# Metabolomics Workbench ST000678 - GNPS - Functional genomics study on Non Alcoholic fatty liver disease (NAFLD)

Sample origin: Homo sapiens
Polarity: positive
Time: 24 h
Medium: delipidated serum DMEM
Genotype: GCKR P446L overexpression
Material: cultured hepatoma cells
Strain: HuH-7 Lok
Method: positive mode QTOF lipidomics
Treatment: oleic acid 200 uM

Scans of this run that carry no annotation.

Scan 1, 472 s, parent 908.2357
223.0653 | 1.9; 266.9967 | 1.8; 281.0511 | 5.4; 297.0821 | 1.7; 341.0167 | 6.2; 355.0720 | 17.2; 371.1029 | 16.8; 429.0906 | 7.4; 445.1205 | 14.7; 490.3582 | 2.7; 503.1055 | 1.1; 503.1191 | 1.3; 519.1281 | 1.1; 521.1183 | 0.9; 630.5085 | 2.0; 785.1449 | 1.4; 801.1456 | 1.4; 908.2377 | 100.0

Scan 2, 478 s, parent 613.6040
239.2361 | 2.8; 240.2393 | 2.2; 257.2469 | 2.0; 265.2519 | 3.2; 266.2561 | 3.4; 312.2636 | 2.1; 313.2726 | 63.2; 314.2761 | 64.9; 339.2878 | 58.5; 340.2919 | 60.2; 577.5208 | 5.9; 578.5212 | 100.0; 596.5323 | 12.5

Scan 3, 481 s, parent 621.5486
224.2364 | 2.5; 236.2378 | 28.2; 237.2411 | 20.3; 247.2432 | 2.2; 254.2487 | 4.7; 255.2523 | 3.1; 265.2539 | 5.6; 339.2908 | 77.1; 529.4987 | 3.3; 573.5835 | 3.1; 585.5814 | 12.7; 603.5821 | 100.0; 621.5504 | 69.0

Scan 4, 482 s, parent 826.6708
184.0731 | 13.1; 278.2853 | 0.6; 643.6161 | 0.9; 646.6418 | 1.5; 684.6033 | 1.4; 685.6119 | 29.3; 767.6075 | 2.0; 808.6966 | 5.2; 826.6680 | 100.0

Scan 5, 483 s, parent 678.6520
59.0619 | 7.6; 197.0787 | 3.0; 304.2647 | 3.4; 339.2824 | 5.8; 340.2946 | 10.0; 341.2933 | 7.0; 377.3012 | 4.2; 378.3092 | 8.1; 379.3210 | 4.2; 440.2909 | 2.8; 580.5273 | 7.7; 643.5530 | 16.5; 643.5853 | 5.8; 661.4514 | 3.1; 661.4814 | 4.0; 661.5112 | 5.4; 661.5592 | 14.7; 678.6454 | 100.0

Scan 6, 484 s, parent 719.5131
321.2098 | 36.3; 377.2334 | 3.9; 395.2534 | 1.1; 578.5233 | 6.2; 603.4466 | 1.5; 603.4752 | 1.9; 604.5251 | 3.8; 604.5455 | 2.8; 659.4916 | 49.9; 719.5141 | 100.0

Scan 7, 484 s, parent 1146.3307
221.0840 | 0.8; 266.9976 | 1.2; 281.0501 | 3.6; 297.0828 | 0.7; 341.0198 | 3.8; 355.0710 | 13.3; 371.1017 | 12.3; 415.0345 | 0.6; 429.0901 | 11.1; 445.1184 | 10.5; 503.1078 | 3.5; 519.1400 | 1.7; 577.1331 | 0.9; 741.1964 | 0.6; 835.6779 | 0.6; 1095.2482 | 0.7; 1111.2924 | 11.5; 1146.3292 | 100.0

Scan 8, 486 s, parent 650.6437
205.1929 | 3.8; 264.2690 | 6.3; 271.2418 | 8.9; 289.2528 | 15.6; 313.2691 | 2.4; 325.2756 | 2.0; 327.2898 | 100.0; 339.2899 | 9.9; 341.3056 | 7.3; 349.2705 | 2.4; 351.2899 | 2.7; 363.2899 | 19.3; 377.3076 | 2.2; 614.6154 | 2.6; 615.5366 | 73.4; 632.6340 | 33.3; 633.5484 | 26.0; 650.6398 | 16.3

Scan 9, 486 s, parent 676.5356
197.0807 | 4.3; 205.1949 | 2.3; 265.2504 | 2.8; 285.2569 | 10.4; 299.2602 | 2.1; 303.2652 | 19.5; 325.2737 | 6.0; 339.2896 | 91.4; 377.3052 | 69.7; 379.3207 | 2.8; 391.3177 | 5.9; 641.5515 | 100.0; 659.5612 | 80.3

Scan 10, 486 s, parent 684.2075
147.0639 | 1.3; 207.0309 | 2.4; 221.0838 | 4.3; 267.0003 | 2.0; 281.0507 | 2.9; 295.1009 | 1.1; 341.0174 | 15.5; 355.0695 | 9.6; 400.9827 | 1.8; 415.0374 | 0.7; 429.0895 | 27.0; 445.1275 | 0.7; 475.0092 | 0.8; 651.1454 | 0.8; 684.2055 | 100.0

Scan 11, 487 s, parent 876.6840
184.0714 | 7.8; 185.0727 | 1.0; 449.3993 | 0.9; 576.5212 | 1.8; 577.5206 | 9.2; 590.4190 | 0.5; 603.5364 | 4.8; 605.5510 | 0.6; 735.6203 | 6.7; 735.6454 | 3.5; 735.6773 | 0.9; 817.6038 | 1.5; 817.7195 | 1.4; 818.6786 | 19.4; 841.7011 | 1.1; 841.7381 | 0.7; 859.6365 | 1.3; 876.6845 | 100.0

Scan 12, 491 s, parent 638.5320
265.2536 | 2.5; 313.2747 | 8.1; 337.2735 | 2.0; 339.2904 | 63.6; 341.3065 | 4.6; 365.3068 | 3.9; 603.5361 | 100.0; 621.5495 | 8.6

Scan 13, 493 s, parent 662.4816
135.1186 | 2.0; 203.1774 | 4.3; 247.2468 | 2.1; 269.2254 | 7.6; 271.2410 | 7.6; 287.2382 | 14.6; 289.2553 | 13.7; 339.2898 | 100.0; 341.3054 | 85.6; 361.2749 | 16.8; 363.2931 | 18.3; 627.5343 | 77.2; 645.5449 | 62.7

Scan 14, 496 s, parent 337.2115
59.0621 | 100.0; 254.1478 | 6.6; 337.2128 | 75.4

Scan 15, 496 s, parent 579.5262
301.1404 | 100.0

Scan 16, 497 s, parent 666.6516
313.2725 | 2.3; 314.2782 | 3.8; 339.2905 | 4.5; 340.2941 | 7.0; 341.2990 | 7.2; 342.3096 | 4.1; 343.3118 | 2.7; 364.2959 | 3.0; 365.3024 | 4.1; 366.3093 | 4.3; 367.3153 | 3.9; 392.3271 | 2.5; 393.3289 | 2.4; 629.5510 | 2.7; 630.5598 | 3.8; 631.5600 | 100.0; 648.6317 | 2.3; 649.5717 | 18.3

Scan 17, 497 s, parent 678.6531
355.2825 | 9.4; 356.3193 | 5.0; 357.3275 | 3.0; 361.2966 | 2.9; 379.2857 | 22.7; 381.3019 | 11.6; 407.3191 | 8.0; 409.3303 | 100.0; 415.3266 | 3.4; 573.4874 | 31.6; 580.5273 | 3.3; 643.5652 | 17.2; 660.5673 | 2.9; 660.6654 | 7.4; 661.4579 | 5.4; 661.5482 | 8.4; 661.5775 | 13.8; 678.6461 | 22.8

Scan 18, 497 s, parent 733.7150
59.0620 | 8.8; 71.0593 | 5.4; 88.1150 | 14.1; 184.0723 | 88.8; 185.0744 | 17.1; 313.2781 | 17.3; 321.2072 | 7.9; 335.2278 | 9.8; 347.2230 | 19.1; 377.2245 | 5.7; 421.3224 | 6.0; 592.5100 | 7.1; 613.4795 | 7.3; 616.6152 | 23.7; 628.5925 | 9.8; 634.6171 | 9.8; 673.5158 | 95.8; 733.7138 | 100.0

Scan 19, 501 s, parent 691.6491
299.2728 | 3.3; 300.2755 | 3.6; 317.2840 | 5.4; 318.2868 | 5.6; 339.2896 | 26.4; 340.2929 | 24.8; 365.3047 | 2.5; 366.3059 | 2.8; 391.3216 | 15.4; 392.3249 | 20.5; 413.2662 | 3.2; 655.5651 | 2.1; 656.5698 | 100.0; 674.5802 | 49.6

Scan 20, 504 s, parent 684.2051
147.0654 | 1.3; 207.0320 | 1.9; 221.0838 | 3.3; 267.0005 | 1.7; 281.0537 | 3.0; 295.0991 | 1.0; 341.0189 | 15.1; 355.0710 | 9.2; 400.9861 | 1.8; 429.0908 | 20.4; 475.0002 | 1.0; 489.0654 | 1.0; 666.6324 | 0.6; 682.0141 | 1.4; 684.2036 | 100.0

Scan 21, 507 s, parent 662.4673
266.2596 | 5.1; 271.2389 | 6.2; 271.2599 | 6.2; 276.2784 | 5.2; 289.2527 | 11.4; 337.2719 | 10.4; 338.2816 | 8.9; 339.2890 | 77.7; 341.3065 | 38.2; 361.2794 | 10.8; 363.2910 | 16.1; 626.6156 | 10.0; 626.6395 | 8.1; 627.5358 | 26.3; 644.5610 | 16.3; 644.5826 | 11.9; 644.6289 | 100.0; 645.5533 | 29.3

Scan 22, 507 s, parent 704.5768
184.0740 | 24.9; 289.2471 | 11.4; 325.2781 | 11.2; 331.3078 | 20.2; 339.2884 | 65.5; 379.2852 | 17.7; 381.2991 | 79.6; 383.3165 | 15.8; 405.3334 | 77.1; 419.3601 | 10.5; 433.3241 | 8.4; 433.3513 | 15.1; 435.3468 | 51.4; 599.5009 | 41.7; 645.5511 | 14.4; 669.5827 | 79.6; 686.6667 | 8.5; 687.5867 | 100.0

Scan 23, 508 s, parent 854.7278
184.0729 | 64.8; 426.4030 | 3.5; 711.6412 | 4.8; 712.6334 | 10.1; 713.6401 | 100.0; 795.6323 | 4.0

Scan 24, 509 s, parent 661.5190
265.2697 | 0.7; 276.2692 | 2.3; 285.2566 | 1.6; 292.2997 | 1.3; 303.2687 | 3.4; 327.3060 | 1.6; 337.2700 | 1.0; 337.2914 | 0.8; 341.3060 | 7.9; 355.3175 | 0.9; 377.3063 | 4.6; 391.3210 | 1.0; 407.3673 | 2.7; 625.6095 | 1.9; 643.5593 | 6.7; 643.6188 | 17.1; 645.5644 | 2.3; 661.5226 | 100.0

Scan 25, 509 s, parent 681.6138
59.0626 | 12.5; 381.2984 | 33.7; 382.3029 | 34.9; 409.3298 | 29.9; 410.3357 | 44.5; 440.2081 | 3.0; 495.2692 | 6.7; 496.2660 | 11.6; 551.3243 | 3.1; 552.3332 | 16.4; 575.5049 | 7.3; 576.5069 | 60.7; 604.5482 | 3.4; 608.3915 | 25.9; 631.5779 | 3.1; 646.5768 | 4.6; 664.4582 | 100.0; 664.5653 | 6.5

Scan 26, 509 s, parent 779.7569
132.1373 | 100.0; 221.0459 | 14.8; 339.2927 | 12.8; 461.3085 | 6.4; 473.3228 | 6.5; 474.3473 | 19.5; 480.3638 | 8.7; 496.4554 | 8.9; 697.5051 | 10.5; 697.5610 | 26.2; 702.3987 | 7.9; 720.5897 | 8.0; 721.5501 | 17.3; 744.6161 | 42.6; 744.6399 | 13.2; 744.6549 | 17.4; 762.6260 | 11.0; 762.6684 | 13.7

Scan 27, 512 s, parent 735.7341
59.0616 | 1.7; 86.0998 | 0.5; 88.1123 | 16.7; 184.0726 | 6.9; 185.0794 | 2.1; 262.2481 | 0.9; 264.2681 | 1.7; 282.2719 | 0.5; 610.2554 | 1.0; 630.6178 | 14.6; 648.6276 | 10.0; 669.5688 | 1.5; 675.5320 | 2.2; 717.6640 | 0.6; 733.2814 | 1.0; 735.7309 | 100.0

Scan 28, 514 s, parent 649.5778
262.2531 | 17.1; 263.2564 | 13.0; 264.2686 | 4.6; 265.2722 | 3.6; 280.2632 | 2.3; 281.2674 | 2.1; 367.3219 | 3.0; 601.6133 | 2.4; 613.6114 | 11.2; 631.6213 | 100.0

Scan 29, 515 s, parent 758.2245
147.0643 | 1.5; 184.0727 | 0.9; 207.0316 | 1.4; 221.0839 | 3.0; 266.9997 | 0.9; 281.0512 | 15.4; 295.1017 | 0.8; 326.9648 | 1.4; 341.0170 | 7.2; 355.0707 | 4.8; 415.0379 | 5.0; 429.0892 | 9.1; 503.1084 | 13.7; 755.7905 | 0.7; 758.2236 | 100.0

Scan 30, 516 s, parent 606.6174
266.2835 | 17.3; 267.2716 | 0.8; 284.2922 | 2.3; 340.3586 | 5.9; 368.3898 | 0.7; 588.6108 | 24.3; 604.6674 | 0.5; 606.6194 | 100.0

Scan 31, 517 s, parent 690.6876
59.0622 | 8.3; 231.2071 | 3.5; 297.2485 | 2.1; 299.2724 | 2.5; 315.2704 | 6.3; 339.2874 | 13.0; 341.3056 | 24.2; 361.2767 | 2.6; 367.3192 | 10.9; 369.3452 | 4.7; 389.3020 | 3.8; 391.3195 | 6.0; 547.4335 | 2.4; 575.5069 | 6.1; 655.5684 | 44.8; 673.5797 | 29.0; 684.6280 | 4.0; 690.6864 | 100.0

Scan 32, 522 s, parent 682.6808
59.0620 | 6.4; 339.2853 | 4.7; 340.2915 | 7.1; 341.2982 | 4.7; 382.3356 | 6.6; 383.3381 | 9.4; 465.3893 | 4.8; 496.2688 | 5.4; 497.2770 | 8.4; 552.3356 | 5.7; 553.3361 | 10.7; 609.3951 | 23.3; 619.6238 | 15.3; 637.6309 | 4.1; 647.5901 | 74.4; 665.4594 | 95.5; 665.5943 | 27.4; 682.6748 | 100.0

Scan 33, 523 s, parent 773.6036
111.0907 | 0.6; 184.0725 | 1.2; 323.2214 | 0.8; 349.2525 | 0.6; 373.2398 | 10.2; 403.2584 | 0.5; 429.2697 | 2.3; 517.4089 | 1.2; 523.4789 | 0.8; 551.4926 | 0.7; 575.5013 | 1.1; 632.5721 | 2.1; 672.6072 | 0.7; 672.6487 | 1.0; 713.5405 | 17.0; 773.5958 | 100.0

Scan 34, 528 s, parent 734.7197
59.0628 | 9.3; 184.0719 | 43.0; 339.2902 | 4.3; 369.3470 | 4.2; 409.3366 | 14.7; 410.3362 | 24.8; 410.3593 | 4.9; 411.3324 | 12.3; 411.3492 | 12.5; 434.3490 | 5.8; 435.3354 | 4.3; 629.5292 | 5.6; 629.5437 | 4.0; 629.5553 | 5.9; 633.6371 | 7.3; 699.5658 | 3.5; 717.6151 | 6.9; 734.7141 | 100.0

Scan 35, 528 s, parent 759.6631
59.0629 | 10.0; 184.0701 | 30.9; 281.0419 | 2.8; 281.0580 | 9.8; 282.0565 | 5.3; 283.0629 | 2.1; 341.0255 | 4.7; 355.0650 | 4.8; 410.3454 | 2.6; 415.0319 | 4.3; 416.0202 | 2.6; 431.0954 | 2.6; 504.0967 | 5.7; 618.5682 | 2.1; 658.6392 | 4.3; 729.6033 | 4.5; 741.7542 | 4.6; 759.6638 | 100.0

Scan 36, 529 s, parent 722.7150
59.0622 | 3.9; 453.2155 | 2.1; 579.3597 | 7.1; 663.4586 | 2.2; 687.6128 | 3.8; 705.4971 | 100.0; 722.7122 | 30.6

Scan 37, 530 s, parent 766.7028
59.0632 | 4.3; 88.1121 | 6.4; 102.1246 | 5.3; 339.2894 | 11.3; 443.3241 | 6.1; 493.3789 | 4.5; 581.5567 | 2.8; 603.5385 | 5.0; 625.5148 | 100.0; 627.5252 | 2.9; 665.6614 | 3.4; 684.6422 | 3.8; 697.5656 | 3.1; 705.5002 | 3.9; 706.5000 | 15.4; 748.7170 | 3.2; 749.5184 | 9.1; 766.7036 | 69.9

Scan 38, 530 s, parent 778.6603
88.1160 | 1.6; 193.0182 | 2.4; 209.0122 | 1.9; 221.0483 | 8.4; 461.3051 | 3.6; 473.3333 | 13.0; 658.6501 | 2.4; 659.6218 | 1.6; 701.5750 | 2.0; 718.4535 | 2.1; 725.6057 | 1.9; 725.6291 | 1.7; 743.6239 | 41.4; 760.6382 | 3.6; 760.6695 | 2.8; 761.6184 | 2.7; 761.6484 | 7.3; 778.6522 | 100.0

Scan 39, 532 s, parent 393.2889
57.0710 | 2.7; 58.0725 | 4.0; 71.0886 | 5.2; 113.1317 | 5.6; 115.0872 | 3.5; 121.0297 | 3.6; 149.0229 | 100.0; 150.0261 | 96.8; 151.0277 | 51.4; 167.0312 | 19.7; 167.0396 | 7.1; 168.0335 | 20.1; 169.0370 | 24.5; 262.1525 | 4.8; 280.1566 | 3.3; 280.1647 | 4.4; 281.1693 | 14.3; 375.2908 | 5.1

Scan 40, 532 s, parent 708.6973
59.0624 | 6.6; 265.2518 | 3.2; 409.3314 | 100.0; 437.3618 | 4.3; 575.5051 | 3.3; 603.5353 | 59.2; 632.6381 | 2.7; 691.5905 | 3.5

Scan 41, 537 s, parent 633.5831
252.2675 | 10.6; 253.2698 | 6.9; 264.2681 | 100.0; 265.2709 | 77.9; 282.2786 | 13.9; 283.2823 | 10.5; 369.3898 | 3.0; 603.6265 | 9.0; 615.6281 | 38.2; 631.6177 | 4.1

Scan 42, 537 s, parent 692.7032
59.0631 | 6.1; 301.1416 | 16.3; 302.1470 | 13.1; 307.3261 | 2.5; 341.3031 | 6.8; 369.3352 | 8.0; 391.3169 | 4.6; 393.3318 | 1.7; 413.2665 | 41.0; 414.2697 | 58.8; 577.5174 | 24.1; 605.5605 | 2.7; 657.5811 | 23.9; 674.5782 | 2.2; 674.6517 | 2.6; 674.6767 | 10.7; 675.6072 | 11.2; 692.7025 | 100.0

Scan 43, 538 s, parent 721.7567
311.2581 | 3.6; 312.2626 | 2.8; 339.2909 | 28.1; 340.2925 | 26.7; 421.3681 | 22.6; 422.3715 | 32.0; 449.3946 | 3.3; 450.4056 | 4.2; 604.5417 | 2.1; 685.6213 | 2.9; 686.6184 | 100.0; 704.6206 | 22.0; 721.7485 | 3.6

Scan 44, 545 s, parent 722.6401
59.0625 | 2.0; 245.1880 | 1.2; 265.2519 | 1.2; 409.3332 | 1.2; 423.3497 | 54.3; 437.3650 | 1.4; 451.3754 | 2.3; 522.5175 | 2.6; 540.5339 | 1.3; 603.5351 | 26.6; 617.5436 | 1.9; 687.6219 | 10.0; 704.6924 | 1.6; 705.6166 | 3.5; 722.6368 | 100.0

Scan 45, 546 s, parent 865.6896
547.4716 | 9.4; 548.4753 | 17.2; 549.4847 | 2.2; 550.4901 | 3.8; 565.4803 | 0.9; 566.4835 | 0.9; 574.4841 | 1.3; 575.5014 | 17.7; 576.5051 | 34.3; 577.5100 | 0.9; 578.5230 | 1.4; 602.5271 | 2.4; 603.5246 | 0.9; 604.5363 | 3.1; 812.7159 | 1.1; 830.7279 | 24.5; 848.7400 | 11.1; 865.6950 | 100.0

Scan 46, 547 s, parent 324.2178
101.0620 | 1.6; 149.0226 | 43.1; 149.0433 | 2.9; 198.1239 | 2.2; 205.0836 | 17.1; 223.1004 | 4.7; 223.1415 | 3.1; 227.1335 | 1.6; 240.1183 | 2.4; 279.1587 | 34.0; 282.1787 | 4.4; 282.2084 | 2.6; 289.1599 | 0.9; 307.2464 | 1.8; 324.2159 | 100.0

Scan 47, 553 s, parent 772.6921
184.0723 | 3.3; 264.2657 | 10.6; 339.2916 | 5.1; 421.3708 | 3.3; 449.3952 | 6.7; 473.3839 | 3.6; 502.5011 | 9.8; 503.4161 | 5.8; 520.5042 | 3.7; 520.5296 | 2.6; 522.5124 | 2.7; 629.5106 | 2.3; 631.5561 | 4.7; 712.5629 | 2.3; 737.6437 | 48.7; 754.7057 | 49.0; 755.6552 | 43.0; 772.6890 | 100.0

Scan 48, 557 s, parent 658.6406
360.3527 | 13.1; 640.6304 | 100.0; 658.6434 | 21.7

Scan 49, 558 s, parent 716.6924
59.0622 | 72.1; 575.4811 | 20.6; 575.5142 | 96.3; 601.4978 | 25.6; 601.5237 | 100.0; 609.2649 | 21.2; 681.5731 | 5.6; 681.6431 | 5.6; 699.5794 | 56.7; 699.6135 | 58.8

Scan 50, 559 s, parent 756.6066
184.0745 | 10.0; 236.2372 | 15.3; 262.2636 | 3.0; 264.2682 | 23.7; 337.2413 | 16.0; 360.3580 | 3.1; 372.3638 | 27.7; 374.3738 | 4.4; 390.3676 | 5.5; 474.4668 | 19.4; 500.4869 | 3.1; 502.4995 | 15.7; 615.5110 | 4.9; 696.5888 | 21.6; 696.6286 | 3.4; 697.4876 | 4.5; 720.6996 | 10.6; 738.7124 | 100.0

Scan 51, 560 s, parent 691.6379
301.1420 | 27.8; 383.3338 | 3.5; 409.3856 | 6.1; 413.2675 | 100.0

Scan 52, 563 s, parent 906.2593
207.0320 | 1.0; 221.0847 | 2.9; 266.9969 | 0.8; 281.0510 | 3.4; 295.1020 | 1.2; 341.0205 | 4.6; 355.0707 | 12.2; 400.9808 | 0.7; 415.0381 | 1.1; 429.0889 | 17.2; 503.1088 | 1.8; 577.1279 | 0.6; 589.5204 | 1.0; 603.5333 | 1.2; 604.5443 | 0.7; 871.7888 | 0.7; 889.2277 | 1.3; 906.2632 | 100.0

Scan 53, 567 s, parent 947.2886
59.0622 | 3.3; 601.5169 | 0.6; 603.5319 | 0.9; 911.8185 | 0.7; 944.7579 | 0.5; 947.2883 | 100.0

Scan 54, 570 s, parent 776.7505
284.2949 | 2.5; 477.3944 | 3.9; 479.4113 | 4.6; 494.4927 | 10.6; 504.5137 | 2.3; 505.4276 | 9.3; 507.4412 | 17.3; 512.5052 | 3.9; 519.4377 | 4.1; 520.5116 | 2.6; 522.5236 | 28.9; 533.4568 | 7.7; 540.5355 | 10.6; 545.4554 | 4.1; 547.4734 | 4.6; 561.4886 | 3.9; 758.7354 | 16.0; 776.7422 | 100.0

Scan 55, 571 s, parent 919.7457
339.2901 | 2.1; 575.4996 | 2.7; 576.5075 | 5.0; 601.5173 | 20.9; 602.5198 | 40.8; 603.5314 | 17.6; 604.5361 | 35.0; 619.5244 | 11.8; 620.5313 | 22.4; 629.5493 | 3.2; 630.5458 | 8.4; 866.7634 | 9.2; 883.7737 | 2.2; 884.7769 | 100.0; 901.8018 | 2.2; 902.7811 | 7.3

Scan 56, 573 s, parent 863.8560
88.1122 | 4.9; 225.1847 | 3.2; 339.2903 | 2.9; 549.4878 | 6.3; 550.4892 | 12.3; 563.4687 | 23.3; 564.4653 | 46.3; 565.4832 | 4.0; 575.5029 | 3.8; 576.5081 | 6.5; 577.5176 | 7.5; 578.5225 | 8.2; 591.5158 | 5.7; 592.5000 | 3.3; 603.5315 | 41.3; 604.5383 | 100.0; 846.7325 | 8.1; 863.8486 | 52.1

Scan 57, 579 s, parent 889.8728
88.1121 | 9.7; 549.4835 | 7.4; 550.4907 | 11.1; 575.4971 | 5.9; 576.5048 | 11.1; 577.5187 | 7.4; 578.5209 | 16.5; 589.4865 | 7.8; 590.4803 | 13.4; 591.4919 | 5.4; 603.5347 | 12.1; 604.5341 | 28.4; 616.4992 | 3.2; 629.5558 | 4.3; 630.5518 | 10.4; 784.7478 | 7.7; 872.7402 | 16.9; 889.8673 | 100.0

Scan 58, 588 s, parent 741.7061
440.3868 | 2.9; 467.4099 | 43.9; 468.4122 | 76.1; 495.4375 | 50.6; 496.4449 | 100.0; 523.4738 | 28.9; 524.4742 | 78.4; 551.5034 | 9.1; 552.5093 | 21.5

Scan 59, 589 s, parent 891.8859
88.1126 | 10.2; 547.4728 | 6.2; 574.4874 | 3.4; 576.5173 | 2.5; 577.5211 | 10.1; 578.5190 | 24.0; 591.5043 | 5.8; 592.5005 | 10.9; 603.5391 | 3.4; 604.5372 | 9.2; 617.5115 | 2.1; 618.5200 | 2.0; 621.4943 | 4.0; 632.5753 | 2.0; 804.7819 | 7.1; 809.6614 | 2.9; 874.7597 | 8.3; 891.8857 | 100.0

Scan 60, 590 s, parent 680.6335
259.2397 | 2.2; 271.2429 | 2.9; 353.3208 | 2.0; 409.3816 | 16.6; 426.4085 | 2.4; 439.2083 | 4.1; 495.2645 | 15.7; 551.3272 | 19.2; 607.3889 | 26.7; 663.4520 | 100.0; 680.6319 | 21.6

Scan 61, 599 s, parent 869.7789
311.2572 | 14.6; 523.4721 | 27.2; 524.4755 | 38.9; 545.4581 | 52.8; 546.4612 | 86.2; 548.4769 | 10.0; 570.4616 | 11.4; 572.4768 | 16.2; 573.4871 | 12.1; 574.4901 | 23.2; 596.4768 | 12.2; 597.4897 | 11.3; 598.4916 | 25.0; 599.5049 | 46.6; 600.5070 | 100.0; 602.5239 | 15.3; 624.5081 | 13.3; 852.7178 | 47.2

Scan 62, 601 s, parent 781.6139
197.0791 | 18.5; 482.4270 | 22.9; 507.4432 | 34.9; 508.4425 | 66.7; 509.4541 | 36.4; 510.4599 | 48.8; 521.4606 | 22.6; 522.4575 | 59.6; 523.4731 | 19.2; 524.4720 | 37.3; 535.4713 | 25.2; 536.4760 | 61.3; 537.4843 | 36.3; 538.4924 | 89.1; 550.4944 | 29.6; 552.5066 | 22.5; 564.5039 | 25.1; 781.6177 | 100.0

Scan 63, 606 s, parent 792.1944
265.2433 | 9.1; 493.4243 | 33.3; 495.4490 | 16.7; 519.4185 | 12.8; 519.4619 | 8.5; 521.4421 | 10.7; 521.4680 | 37.8; 522.4562 | 12.8; 523.4678 | 100.0; 547.4457 | 4.4; 547.4692 | 38.5; 547.5019 | 21.9; 549.4739 | 15.4; 549.4956 | 21.9; 575.5084 | 29.2; 585.2979 | 4.5; 607.5643 | 4.6; 651.5469 | 9.6

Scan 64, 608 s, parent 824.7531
522.4586 | 2.8; 523.4614 | 8.1; 524.4651 | 8.9; 525.4721 | 6.6; 549.4794 | 4.0; 550.4852 | 8.6; 551.4936 | 14.5; 552.4956 | 14.6; 553.5005 | 8.4; 577.5073 | 3.9; 578.5142 | 6.7; 579.5170 | 6.2; 580.5307 | 3.3; 581.5342 | 2.5; 605.5439 | 1.8; 606.5433 | 2.2; 607.5445 | 1.8; 824.7524 | 100.0

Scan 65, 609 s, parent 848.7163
340.2935 | 6.1; 522.4614 | 6.8; 523.4648 | 6.2; 547.4736 | 44.5; 548.4761 | 89.9; 549.4791 | 89.9; 550.4912 | 32.1; 551.4957 | 31.0; 574.4931 | 8.9; 575.5034 | 51.7; 576.5072 | 96.5; 577.5099 | 100.0; 602.5236 | 16.4; 603.5300 | 30.3; 604.5396 | 39.7; 605.5427 | 48.9; 831.7379 | 29.0; 846.0482 | 4.6

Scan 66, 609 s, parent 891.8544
88.1126 | 99.8; 89.1167 | 10.4; 549.4930 | 4.2; 563.4909 | 4.7; 577.5188 | 48.1; 578.5201 | 100.0; 580.5352 | 6.8; 592.4904 | 6.1; 603.5242 | 3.3; 603.5463 | 3.6; 604.5390 | 14.3; 605.5504 | 3.5; 606.5531 | 15.6; 617.5057 | 3.8; 618.5181 | 6.1; 874.7665 | 12.6

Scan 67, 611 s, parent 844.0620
233.1867 | 4.9; 521.4523 | 15.0; 523.4682 | 6.1; 535.4710 | 9.3; 537.4857 | 5.3; 545.4514 | 29.9; 547.4693 | 10.2; 549.4880 | 11.4; 551.5084 | 5.3; 563.5074 | 15.8; 571.4601 | 9.8; 573.4827 | 33.9; 574.5066 | 8.2; 575.5075 | 100.0; 576.5125 | 7.3; 577.5253 | 20.9; 601.5107 | 4.9; 827.7123 | 13.8

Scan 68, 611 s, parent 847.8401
339.2897 | 15.6; 340.2936 | 11.0; 522.4606 | 13.5; 547.4707 | 68.7; 548.4745 | 89.1; 549.4861 | 59.7; 550.4897 | 79.3; 573.4884 | 21.1; 574.4910 | 39.0; 575.5018 | 74.2; 576.5051 | 100.0; 577.5179 | 13.2; 578.5214 | 25.0; 601.5193 | 23.8; 602.5224 | 47.2; 603.5343 | 46.7; 604.5367 | 77.6; 830.7327 | 37.0

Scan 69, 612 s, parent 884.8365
311.2580 | 8.6; 339.2898 | 12.6; 561.4883 | 90.8; 563.5028 | 22.3; 573.4883 | 12.0; 575.5042 | 100.0; 585.4883 | 52.5; 587.5053 | 28.9; 589.5197 | 15.4; 599.5038 | 22.0; 601.5219 | 10.1; 613.5204 | 46.3; 615.5359 | 34.2; 625.5212 | 8.3; 627.5330 | 13.8; 849.7322 | 9.8; 866.8332 | 16.0; 867.7468 | 47.0

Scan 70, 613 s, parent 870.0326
233.1896 | 13.1; 271.2367 | 4.8; 289.2501 | 4.7; 309.2393 | 3.5; 313.2743 | 10.0; 547.4686 | 94.9; 549.4760 | 2.5; 571.4697 | 15.5; 573.4823 | 11.4; 575.5003 | 4.7; 597.4858 | 18.0; 599.5038 | 7.2; 601.5151 | 100.0; 603.5331 | 26.2; 627.5360 | 2.7; 835.7056 | 2.3; 839.7042 | 2.4; 853.7253 | 18.6

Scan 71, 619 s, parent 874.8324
237.2216 | 2.8; 265.2523 | 5.9; 339.2899 | 4.9; 550.4922 | 4.1; 551.4954 | 4.1; 573.4891 | 3.4; 573.6725 | 2.5; 574.4916 | 9.0; 575.5020 | 100.0; 577.0786 | 3.1; 577.5107 | 3.4; 601.5168 | 3.5; 603.5331 | 74.3; 604.5430 | 15.3; 605.5392 | 20.2; 839.7466 | 2.7; 857.7604 | 23.3; 871.9908 | 4.4

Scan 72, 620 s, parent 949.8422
265.2516 | 3.2; 293.2260 | 3.9; 311.2364 | 7.7; 312.2406 | 3.9; 339.2898 | 7.8; 340.2940 | 3.9; 602.5209 | 4.1; 603.5353 | 66.7; 604.5386 | 100.0; 625.5186 | 5.3; 626.5231 | 9.7; 627.5350 | 3.1; 628.5380 | 6.3; 649.5197 | 27.4; 650.5237 | 59.1; 914.7659 | 3.0; 932.7803 | 34.9; 946.7726 | 3.7

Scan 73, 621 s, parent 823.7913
313.2737 | 2.5; 521.4570 | 2.1; 522.4583 | 3.8; 523.4722 | 31.4; 524.4760 | 54.8; 549.4879 | 52.8; 550.4922 | 100.0; 551.5042 | 24.5; 552.5081 | 49.2; 577.5195 | 25.0; 578.5240 | 58.6; 806.7330 | 3.2

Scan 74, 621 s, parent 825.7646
313.2834 | 0.6; 522.4532 | 0.8; 523.4730 | 3.1; 524.4781 | 7.9; 525.4813 | 9.4; 526.4821 | 6.9; 549.4896 | 2.3; 550.4925 | 9.9; 551.4937 | 21.7; 552.5024 | 18.2; 553.5099 | 8.6; 554.5118 | 9.0; 577.5101 | 0.7; 578.5213 | 4.7; 579.5261 | 9.4; 580.5295 | 9.5; 808.7651 | 0.8; 825.7664 | 100.0
